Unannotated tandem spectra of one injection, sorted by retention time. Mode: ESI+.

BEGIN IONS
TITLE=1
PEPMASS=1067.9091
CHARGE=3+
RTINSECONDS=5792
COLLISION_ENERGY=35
432.4059 356
471.5141 374
500.2991 415
569.2477 201
626.2511 267
725.0956 268
759.9805 285
777.7437 531
828.9177 422
873.5797 293
934.6090 289
949.5938 268
1000.8140 963
1007.8477 183
1030.9509 223
1034.8728 201
1035.5911 246
1067.9077 878
1083.5527 601
1127.2336 275
1181.6747 246
1201.3804 223
1221.3926 247
1263.6329 554
1332.6738 999
1336.2273 247
1462.5010 397
1463.2006 224
END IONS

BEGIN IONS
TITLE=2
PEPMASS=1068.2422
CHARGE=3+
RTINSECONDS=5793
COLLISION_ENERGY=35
671.3501 116
675.5726 131
689.5759 81
758.3965 113
760.3416 135
774.4992 120
817.0553 101
934.0789 95
946.2964 130
1000.5396 999
1016.6714 182
1017.4258 365
1023.7893 209
1047.9865 129
1049.7883 167
1050.8441 102
1053.6190 104
1088.4203 330
1092.5776 307
1128.3350 172
1156.2690 81
1200.3282 127
1201.5271 540
1222.5551 102
1247.5898 121
1334.2142 862
1356.7256 240
1376.3439 104
1385.2922 324
1432.3615 91
1440.9686 93
1463.2682 272
1464.3068 122
1532.1169 90
1624.1617 94
1768.0433 100
END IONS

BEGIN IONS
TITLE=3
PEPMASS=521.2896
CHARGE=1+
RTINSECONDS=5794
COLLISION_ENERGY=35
257.0319 95
266.8367 142
270.2596 999
273.0774 160
297.7780 130
320.3173 223
329.9375 123
331.2047 132
340.8876 104
355.3878 141
380.2495 151
404.4501 148
425.3234 158
439.2084 95
446.2809 85
473.1177 104
476.0640 151
477.6660 187
478.7123 104
480.1970 76
502.4475 289
503.4030 494
END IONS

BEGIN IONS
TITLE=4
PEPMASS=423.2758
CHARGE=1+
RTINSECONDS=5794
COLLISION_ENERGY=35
159.1316 28
161.0865 39
163.0016 25
191.1159 24
209.1867 21
229.2227 33
241.2725 42
243.2200 22
259.1527 101
261.2560 148
277.2664 43
299.2186 29
303.2682 104
311.3460 28
313.3110 22
319.1842 31
325.3013 39
327.2252 33
339.3150 29
341.3503 30
345.2362 36
351.3786 107
359.3487 45
363.3601 31
369.4118 249
387.3490 458
405.3290 999
END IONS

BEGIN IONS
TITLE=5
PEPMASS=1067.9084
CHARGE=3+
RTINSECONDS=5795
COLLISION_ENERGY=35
362.2167 477
389.9548 518
414.4424 675
489.3621 400
669.4142 400
688.9384 321
729.6794 795
740.7202 439
760.2982 320
793.1270 478
818.4547 938
891.3917 477
925.2366 558
933.2368 704
934.3751 702
944.3073 479
962.7788 597
965.9294 402
973.4491 597
987.1312 999
988.5303 557
1017.3027 625
1021.1763 400
1023.7338 360
1026.4756 560
1031.1725 439
1092.5747 571
1127.5146 361
1128.1985 820
1200.4177 481
1332.5016 484
1348.1835 597
1420.7886 439
1493.0114 482
1503.9436 478
1531.4528 360
END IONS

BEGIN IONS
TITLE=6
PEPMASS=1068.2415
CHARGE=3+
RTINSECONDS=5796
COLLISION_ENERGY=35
489.1502 257
675.2838 120
688.3373 153
760.2888 472
774.3793 165
884.8821 135
925.3696 114
934.0752 773
935.0266 144
936.0820 237
946.4052 314
991.4333 149
1000.4385 601
1001.1002 264
1007.2944 133
1017.4554 794
1023.7517 146
1083.7195 273
1092.5795 369
1127.6243 173
1128.2869 163
1128.9645 109
1200.8691 297
1201.5503 441
1202.4575 249
1221.2235 778
1247.9838 110
1256.4734 115
1334.4176 999
1356.7025 802
1433.5098 263
1454.2335 149
1462.3916 176
1463.3357 414
1532.5780 159
1838.0813 150
END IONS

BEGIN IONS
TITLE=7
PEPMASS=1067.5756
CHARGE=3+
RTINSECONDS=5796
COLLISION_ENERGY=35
397.3289 207
441.0411 155
525.2085 194
697.7620 207
789.4374 130
816.7340 999
830.7982 155
885.0643 104
891.6198 155
1000.3442 191
1017.3435 229
1221.3665 250
1836.0071 131
END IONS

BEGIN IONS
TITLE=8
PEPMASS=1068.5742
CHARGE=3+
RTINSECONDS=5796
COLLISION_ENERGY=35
489.3203 373
675.5389 224
689.1558 156
760.3127 462
775.6829 159
919.8203 196
925.5000 173
934.5586 668
935.9706 180
955.3882 157
991.7084 140
1000.0228 414
1000.8591 996
1001.8593 143
1017.4033 999
1018.3737 436
1048.3206 364
1088.3394 204
1089.3700 328
1092.4650 460
1093.5416 264
1127.9360 176
1191.6045 170
1201.5039 801
1221.3865 796
1222.1321 317
1257.0657 416
1334.4034 773
1335.5062 272
1356.9963 512
1357.8248 186
1410.7925 156
1433.0853 287
1463.5157 945
1532.7300 334
1533.5072 223
END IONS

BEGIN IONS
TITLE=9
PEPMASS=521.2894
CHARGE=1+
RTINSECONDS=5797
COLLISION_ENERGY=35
211.0730 44
266.3191 40
268.3171 187
269.2277 40
276.9420 36
289.0189 44
296.3701 999
297.2324 51
299.3394 118
309.2814 44
321.3100 49
327.0674 56
339.4047 40
358.3825 48
360.3643 40
379.2284 48
391.4459 40
400.3550 52
423.6835 48
426.6964 44
429.3315 56
475.6910 48
476.7061 52
485.3983 56
488.2044 47
493.4011 75
499.0960 48
502.5692 252
503.4354 377
END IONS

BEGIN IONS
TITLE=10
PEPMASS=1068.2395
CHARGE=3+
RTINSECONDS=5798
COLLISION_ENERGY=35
671.4146 144
675.7146 196
676.4725 78
689.1810 149
746.4337 72
760.2559 325
817.5880 76
835.8599 82
884.6873 143
919.4374 143
925.0143 80
925.7904 80
934.1710 615
945.8566 237
1000.6787 999
1002.6249 98
1005.1194 93
1017.2723 433
1074.6608 102
1088.5430 144
1092.5771 440
1200.7806 174
1201.4230 209
1221.3201 554
1222.4561 186
1256.5515 362
1334.4330 597
1356.2784 200
1384.9999 102
1406.4757 92
1454.5039 89
1462.9478 522
1463.8890 112
1492.8079 119
1532.6425 179
1938.9181 91
END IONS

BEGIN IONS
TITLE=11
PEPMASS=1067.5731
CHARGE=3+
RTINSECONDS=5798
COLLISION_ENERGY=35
761.9187 318
788.5417 197
814.1226 382
816.7992 658
817.5975 538
859.2109 319
909.3207 367
918.6398 172
933.9591 529
968.9160 175
999.4836 367
1015.4207 418
1017.7512 222
1020.2896 390
1031.5750 367
1048.6724 392
1086.6976 294
1191.2124 432
1247.3738 659
1332.3826 999
1356.9188 534
1438.3025 244
1907.4503 318
END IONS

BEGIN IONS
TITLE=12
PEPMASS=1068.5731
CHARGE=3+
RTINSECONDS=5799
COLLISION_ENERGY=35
432.5616 153
489.4752 387
675.6752 172
689.3602 150
760.2141 328
807.7657 148
817.4606 170
868.9227 157
884.5964 135
920.0712 186
924.8827 212
934.2533 473
991.3439 361
1000.4941 400
1001.4116 545
1017.3440 999
1018.3992 450
1050.1117 144
1088.2668 245
1092.8396 694
1127.6128 189
1201.4355 553
1202.3003 245
1221.4594 697
1256.9580 430
1264.0646 129
1333.6727 167
1334.4825 394
1335.4479 147
1357.1794 238
1385.3827 148
1433.4950 188
1434.6281 142
1454.5446 140
1463.6764 617
1532.4186 131
END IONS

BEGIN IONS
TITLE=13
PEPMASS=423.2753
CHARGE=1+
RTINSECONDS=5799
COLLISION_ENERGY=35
160.9947 41
241.2335 60
243.1960 32
249.1285 22
255.2991 24
259.2855 79
261.3038 72
271.1896 27
279.3124 31
287.3540 38
289.3186 25
291.3193 26
304.9126 21
341.3860 22
351.3295 51
365.1594 31
369.3317 255
376.4299 34
387.3188 436
405.2530 999
END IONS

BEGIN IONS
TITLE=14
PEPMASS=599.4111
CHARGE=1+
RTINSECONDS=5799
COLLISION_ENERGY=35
209.2003 56
211.1504 45
221.1599 257
237.2354 41
249.2984 41
263.1707 63
265.1558 41
273.2416 46
275.1583 59
287.2236 96
291.2567 42
297.2177 39
299.3329 160
341.1904 42
343.3872 55
357.1072 40
365.3819 115
373.3572 43
377.3611 70
383.3922 51
387.2870 133
391.4646 197
393.3065 49
401.3724 40
413.4470 68
419.3889 64
431.3773 67
497.4348 38
507.5143 306
523.4138 42
539.4488 39
541.6815 49
543.2392 84
555.3693 45
563.4630 161
581.3840 999
END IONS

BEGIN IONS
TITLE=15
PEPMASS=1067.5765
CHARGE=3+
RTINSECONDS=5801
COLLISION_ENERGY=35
418.8328 110
489.3992 146
528.1973 98
589.3508 179
668.5289 110
714.3722 146
774.4214 219
815.2775 274
816.6685 999
927.8665 134
934.1206 586
940.2584 134
956.4825 217
966.8833 121
1008.6952 122
1015.4875 158
1017.6733 158
1023.5679 134
1047.0491 178
1082.5322 279
1092.5533 133
1203.9918 146
1233.2699 195
1357.3721 158
1431.2018 158
1462.0848 133
1505.5988 204
1624.2919 121
1678.9381 122
1835.9441 158
END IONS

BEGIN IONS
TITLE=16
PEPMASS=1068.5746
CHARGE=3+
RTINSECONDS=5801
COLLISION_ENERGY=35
489.6010 272
675.5549 404
689.1551 187
760.2905 417
868.9680 211
875.8690 189
884.7968 906
934.3611 639
936.0952 195
946.4043 245
947.5292 236
991.8728 221
1000.4041 413
1001.0782 746
1017.3364 898
1018.1711 409
1048.5459 233
1084.2117 336
1088.3491 294
1089.0518 201
1093.0061 652
1093.8385 258
1128.5028 203
1156.2605 186
1201.3093 668
1202.4686 427
1221.5073 999
1257.6514 237
1334.0739 386
1334.7690 380
1357.1317 361
1385.3898 220
1433.3624 280
1463.1246 246
1463.8304 352
1533.4215 338
END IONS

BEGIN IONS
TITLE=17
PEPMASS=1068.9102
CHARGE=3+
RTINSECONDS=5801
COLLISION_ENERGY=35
671.1108 214
672.3021 275
761.1818 268
835.3571 165
885.2355 222
925.4869 126
934.4819 999
946.3230 106
991.8257 241
1000.7952 506
1001.6742 307
1017.1962 397
1018.3577 576
1088.6733 207
1093.3210 530
1094.5392 132
1127.9644 106
1128.7217 262
1201.2109 193
1202.2332 212
1220.5703 127
1221.7361 642
1222.3732 285
1223.0078 176
1314.1520 100
1334.5236 473
1335.5643 358
1336.6066 121
1357.6327 91
1406.6964 119
1433.4437 103
1434.2260 277
1455.3379 150
1463.5726 339
1464.3881 124
1532.3154 167
END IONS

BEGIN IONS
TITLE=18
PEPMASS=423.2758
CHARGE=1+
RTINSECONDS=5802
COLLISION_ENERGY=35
177.0492 24
186.9926 29
201.2417 26
227.1055 23
241.2747 24
243.1869 41
253.1998 22
259.2972 90
261.2707 118
263.3160 22
291.1528 24
301.2375 30
303.3649 162
307.2452 20
311.1793 47
313.2573 39
319.3400 52
321.3115 55
325.1641 24
327.3818 23
345.3838 45
351.3935 51
369.3688 297
377.2168 23
387.3792 427
405.3963 999
END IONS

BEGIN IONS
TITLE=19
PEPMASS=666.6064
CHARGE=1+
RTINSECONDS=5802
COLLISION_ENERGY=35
229.1599 220
240.2026 219
270.0753 193
274.0057 222
283.0472 191
295.2600 220
300.7250 329
311.2750 512
408.1396 223
436.4257 247
458.3605 356
460.9985 329
470.1658 329
477.3644 165
522.5862 301
536.4687 327
554.5881 492
574.5406 428
595.7366 357
609.2751 301
610.5236 735
617.2137 810
620.1750 707
642.3499 328
648.6392 999
649.3423 274
END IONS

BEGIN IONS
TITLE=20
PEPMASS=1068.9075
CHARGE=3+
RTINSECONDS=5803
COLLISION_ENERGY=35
489.5642 383
671.1641 311
672.1581 213
760.3163 460
761.3589 213
884.9432 362
925.4597 181
934.7196 739
935.4852 198
946.1965 341
955.9001 215
976.2983 168
1000.8301 512
1001.4808 999
1017.3302 770
1018.3790 546
1019.3411 268
1089.5879 156
1093.2231 942
1119.7480 172
1128.4982 267
1129.1956 313
1200.9901 320
1201.8340 265
1202.5793 483
1221.5757 635
1222.4318 230
1257.4407 859
1334.3009 237
1335.5721 563
1357.2603 665
1394.3885 156
1434.3927 425
1464.0299 767
1533.4023 178
1839.1176 172
END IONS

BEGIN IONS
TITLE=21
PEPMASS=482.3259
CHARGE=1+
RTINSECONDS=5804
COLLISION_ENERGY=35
319.2578 59
326.7141 30
341.3795 791
367.3192 37
387.3950 27
407.1245 30
421.1620 37
423.9061 32
447.0113 35
453.3407 36
459.4480 45
462.9642 37
464.2930 999
END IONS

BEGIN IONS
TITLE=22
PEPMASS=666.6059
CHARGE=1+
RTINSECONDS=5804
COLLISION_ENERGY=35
209.0713 186
296.2845 182
300.2668 182
320.2296 524
327.3757 183
382.6945 182
386.3480 183
436.0898 305
439.7381 303
441.3416 184
469.4863 243
476.7150 242
500.4402 204
525.3056 384
530.5391 282
543.1921 223
573.7983 143
575.8832 242
580.5214 223
597.2643 163
610.4916 523
612.4709 183
613.2881 202
617.2615 142
623.5268 162
631.0107 819
633.5228 263
635.3508 162
637.0379 265
640.0769 243
648.5900 999
649.7854 408
END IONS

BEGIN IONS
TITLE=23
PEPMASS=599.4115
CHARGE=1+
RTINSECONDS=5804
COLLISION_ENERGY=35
203.1093 69
206.2606 31
221.1424 293
223.2527 70
226.9792 58
233.2622 59
235.2564 28
249.2212 29
257.2792 34
299.2818 35
309.2481 57
313.3918 45
317.1765 30
327.2407 45
335.3198 34
345.1660 37
364.2822 60
365.3203 60
373.3997 54
375.3654 34
391.2753 110
395.2709 70
413.1381 32
415.3825 51
419.2653 88
431.4222 121
443.2834 63
485.5193 29
493.3578 34
507.5038 349
515.6073 28
518.5829 28
525.3125 97
563.5311 215
571.5241 46
581.5204 999
END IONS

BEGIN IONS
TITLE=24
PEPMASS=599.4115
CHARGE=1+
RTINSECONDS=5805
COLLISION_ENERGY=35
209.0051 55
215.9497 57
221.2227 171
222.2479 55
225.0768 46
237.3017 59
247.1091 42
255.2969 37
265.1162 50
270.3055 33
279.3353 36
297.2950 55
299.3289 68
301.2272 40
313.2094 76
327.3023 90
331.3387 45
360.3614 37
371.4191 72
377.3812 41
415.2358 999
420.3672 141
432.5099 37
441.3885 68
454.3522 36
492.4680 82
507.3553 138
508.4940 58
521.4553 60
526.5942 49
564.4341 120
567.5645 60
571.5593 46
581.5082 372
582.5045 697
583.3513 217
END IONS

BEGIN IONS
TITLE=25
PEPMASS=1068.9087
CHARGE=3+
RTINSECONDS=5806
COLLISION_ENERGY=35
432.4698 212
489.5725 234
558.1134 185
671.0229 316
675.4569 196
760.2769 496
761.3129 184
884.8973 278
925.5679 229
933.9718 280
934.8984 461
946.3517 184
1001.1917 999
1017.3568 925
1018.5562 450
1048.8938 222
1088.0154 166
1089.4275 200
1093.0596 502
1093.7800 638
1119.9237 251
1128.8954 329
1201.3331 479
1202.3369 686
1221.3721 456
1222.2920 682
1257.5767 396
1334.3219 598
1335.3313 552
1357.1676 275
1357.9097 317
1433.5284 166
1434.6027 312
1463.5447 268
1464.2906 543
1533.6123 717
END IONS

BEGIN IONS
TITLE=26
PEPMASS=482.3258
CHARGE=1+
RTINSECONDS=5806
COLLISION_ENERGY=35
144.8946 26
276.2302 26
341.3441 999
350.1063 26
387.1728 43
410.2845 23
411.1924 21
445.8573 45
463.1369 30
464.3592 999
468.5221 46
473.1616 33
END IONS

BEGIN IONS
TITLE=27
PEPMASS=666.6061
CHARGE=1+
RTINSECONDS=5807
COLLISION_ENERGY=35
207.9619 132
286.1348 131
365.2048 155
390.3798 326
393.2894 262
484.7205 97
494.5274 108
500.2687 108
514.5634 135
525.4374 108
535.4581 132
542.9125 156
561.2634 144
583.6996 152
599.5460 272
609.5706 176
610.5318 121
613.2702 168
620.0981 144
622.6862 108
624.4737 262
625.4184 108
626.3957 267
634.8046 167
636.4559 132
648.6235 999
649.2924 134
656.8288 183
END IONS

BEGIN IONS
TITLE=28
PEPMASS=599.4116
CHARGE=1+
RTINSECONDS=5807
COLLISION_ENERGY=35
181.1207 59
199.1384 47
203.1020 39
221.1811 318
269.2850 28
275.3240 40
279.2492 37
286.2551 39
287.3284 60
299.2627 32
311.0551 39
319.3679 66
343.2921 32
359.3355 51
379.3323 37
387.3865 144
389.4379 69
391.4182 223
417.4290 44
419.4904 115
427.4767 46
431.2862 55
459.4929 54
462.5200 35
481.5467 32
483.4999 37
507.4788 422
525.5898 48
531.3666 31
535.9287 28
541.4003 31
543.5305 128
563.5225 117
571.8699 28
581.4446 999
582.5271 43
END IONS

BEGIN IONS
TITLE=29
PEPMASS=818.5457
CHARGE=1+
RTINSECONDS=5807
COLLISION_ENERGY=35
347.3046 418
441.0512 365
482.4519 366
549.3134 366
640.6083 303
642.1974 394
653.5546 703
656.4177 282
720.4465 310
731.5331 674
761.1617 310
773.6609 338
774.5872 999
799.8721 858
801.1779 394
END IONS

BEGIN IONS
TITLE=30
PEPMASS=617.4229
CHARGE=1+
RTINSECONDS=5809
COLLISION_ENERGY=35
225.2388 22
247.1398 43
251.2408 21
262.2239 22
289.1949 27
297.3358 30
321.2906 45
353.3062 24
363.7026 20
379.4258 32
391.3724 66
425.2996 42
431.4749 116
462.2585 31
525.4492 53
557.5464 22
559.5825 53
563.5114 21
575.7462 70
581.5099 184
599.3771 999
600.3904 75
END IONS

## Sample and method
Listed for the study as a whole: Petroselinum crispum, blank sample
Mass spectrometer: LTQ-FT (Thermo Fisher Scientific)
This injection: cultivar: Paramount; organism: Petroselinum crispum; treatment: cultivation shelf grown, 34S labeled
Project: LC-MS analysis of parsley
